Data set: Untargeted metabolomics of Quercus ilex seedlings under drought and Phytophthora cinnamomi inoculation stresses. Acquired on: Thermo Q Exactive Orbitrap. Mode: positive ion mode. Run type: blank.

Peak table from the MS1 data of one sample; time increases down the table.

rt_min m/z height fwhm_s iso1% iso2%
11.96 403.1905 4.6e5 69 - -
11.96 292.9239 4.0e5 3 - -
11.96 928.6930 3.9e5 7 - -
11.96 489.2634 3.8e5 7 - -
11.96 764.8327 3.2e5 3 - -
11.96 201.1221 4.6e5 4 - -
11.96 90.0912 3.8e5 21 - -
11.96 164.0011 3.6e5 12 - -
11.96 214.9987 3.3e5 3 - -
11.97 209.0781 4.7e5 73 - -
11.97 346.9571 3.6e5 5 - -
11.97 164.9891 6.6e5 3 - -
11.98 227.9692 3.7e5 4 - -
11.98 492.8324 3.6e5 6 - -
11.98 74.0680 3.3e5 1 - -
11.98 133.0294 8.0e5 20 - -
11.98 214.9882 3.8e5 2 - -
11.98 339.2355 3.2e5 3 - -
11.99 331.2084 8.0e5 15 - -
11.99 315.1774 4.9e5 3 - -
11.99 634.8750 4.5e5 16 - -
11.99 127.0475 4.3e5 4 - -
11.99 193.0082 4.1e5 4 - -
11.99 158.9974 4.0e5 4 - -
11.99 128.0190 3.9e5 3 - -
11.99 237.0739 3.8e5 4 - -
11.99 139.9876 3.7e5 4 - -
11.99 492.8833 1.5e6 115 - -
11.99 159.0156 1.2e6 9 - -
11.99 217.0318 3.7e5 5 - -
11.99 128.1431 3.7e5 3 - -
11.99 131.1622 3.7e5 2 - -
11.99 167.9824 3.6e5 4 - -
11.99 647.5686 3.4e5 2 - -
12.00 161.0562 4.6e5 21 - -
12.00 159.9682 4.4e5 14 - -
12.00 228.9781 4.2e5 4 - -
12.00 96.0418 3.9e5 3 - -
12.00 257.1355 3.7e5 5 - -
12.00 71.9880 3.5e5 3 - -
